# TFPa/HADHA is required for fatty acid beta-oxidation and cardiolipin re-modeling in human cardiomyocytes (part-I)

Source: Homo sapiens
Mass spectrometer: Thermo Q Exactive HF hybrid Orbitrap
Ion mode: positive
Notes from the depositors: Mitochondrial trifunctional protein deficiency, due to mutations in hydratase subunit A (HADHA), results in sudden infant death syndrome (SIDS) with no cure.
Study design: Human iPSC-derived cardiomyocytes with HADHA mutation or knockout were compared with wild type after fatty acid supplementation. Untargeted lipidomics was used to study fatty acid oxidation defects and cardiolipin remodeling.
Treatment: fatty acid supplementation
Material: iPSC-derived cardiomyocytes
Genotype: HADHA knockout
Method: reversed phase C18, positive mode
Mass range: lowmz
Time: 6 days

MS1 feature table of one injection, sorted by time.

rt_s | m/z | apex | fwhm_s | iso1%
705 | 324.2169 | 1.1e6 | 22 | -
705 | 917.8728 | 4.0e5 | 5 | 45
705 | 947.8393 | 2.9e5 | 4 | 70
705 | 194.1175 | 1.9e5 | 8 | -
706 | 217.9673 | 1.8e5 | 4 | -
706 | 132.1383 | 1.0e6 | 5 | -
706 | 991.8667 | 4.6e5 | 5 | 69
707 | 1004.9581 | 4.1e5 | 5 | 80
707 | 1056.9882 | 1.9e5 | 3 | -
707 | 960.8955 | 2.5e6 | 4 | 75
707 | 934.8799 | 2.5e6 | 4 | 66
707 | 986.9107 | 1.4e6 | 4 | 87
707 | 908.8644 | 1.4e6 | 4 | 55
707 | 965.8516 | 8.0e5 | 4 | 61
707 | 939.8355 | 7.9e5 | 4 | 58
707 | 1013.9294 | 3.5e5 | 7 | -
707 | 1030.9736 | 3.2e5 | 5 | 69
707 | 130.1535 | 2.4e5 | 5 | -
708 | 913.8201 | 4.1e5 | 4 | 72
708 | 436.3421 | 3.2e5 | 23 | -
708 | 149.0301 | 2.8e5 | 9 | -
708 | 1018.9726 | 2.3e5 | 4 | -
708 | 978.9410 | 2.2e5 | 2 | 66
709 | 210.3124 | 1.9e5 | 13 | -
710 | 130.1627 | 6.9e5 | 2 | -
710 | 125.1074 | 5.7e5 | 16 | -
710 | 1012.9263 | 4.4e5 | 8 | -
710 | 579.2928 | 4.0e5 | 18 | -
711 | 303.1470 | 2.7e5 | 16 | -
711 | 213.2323 | 1.9e5 | 4 | -
711 | 214.9524 | 1.9e5 | 3 | -
711 | 317.1149 | 5.0e5 | 26 | -
711 | 1038.9413 | 3.1e5 | 5 | 64
711 | 691.4184 | 2.5e5 | 6 | -
711 | 864.8377 | 2.0e5 | 3 | -
712 | 325.2205 | 2.1e5 | 12 | -
712 | 465.3767 | 1.8e5 | 3 | -
712 | 808.8124 | 5.1e5 | 4 | 70
713 | 923.8395 | 2.1e5 | 3 | 81
713 | 214.0801 | 1.5e6 | 63 | -
